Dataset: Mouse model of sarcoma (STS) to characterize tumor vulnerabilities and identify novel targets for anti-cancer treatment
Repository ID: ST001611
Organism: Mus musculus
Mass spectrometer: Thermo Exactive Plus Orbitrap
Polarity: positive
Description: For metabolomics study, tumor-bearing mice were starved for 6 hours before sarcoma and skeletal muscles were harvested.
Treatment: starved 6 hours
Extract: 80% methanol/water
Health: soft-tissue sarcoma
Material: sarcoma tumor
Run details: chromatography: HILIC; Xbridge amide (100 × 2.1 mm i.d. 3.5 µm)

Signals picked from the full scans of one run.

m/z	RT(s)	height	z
72.848	131	6.6e4	-
470.432	131	5.4e4	-
384.324	131	5.2e4	-
85.100	131	5.1e4	-
301.206	131	4.7e4	-
678.460	131	4.5e4	-
575.361	131	4.3e4	-
635.608	131	4.1e4	-
97.040	131	3.5e4	-
539.385	133	1.3e5	1
256.176	133	1.2e5	-
139.050	133	8.6e4	-
388.255	133	8.2e4	-
82.330	133	7.4e4	-
123.050	133	5.6e4	-
407.400	133	5.4e4	-
415.390	133	4.9e4	-
774.661	133	4.7e4	-
480.348	133	4.2e4	-
118.123	133	4.0e4	-
90.055	133	3.6e4	-
410.305	133	3.1e4	-
190.054	133	2.7e4	-
130.159	133	2.6e4	-
366.277	134	1.8e5	-
131.082	134	7.8e4	-
217.105	134	5.0e4	-
156.042	134	4.6e4	-
243.183	135	4.0e5	-
689.655	135	1.6e5	1
426.337	135	1.2e5	1
121.040	135	1.0e5	-
328.384	135	9.4e4	-
450.369	135	9.4e4	-
176.038	135	7.6e4	-
328.278	135	7.4e4	-
124.053	135	6.3e4	-
334.253	135	6.0e4	-
125.060	135	2.4e4	-
611.609	136	3.1e5	1
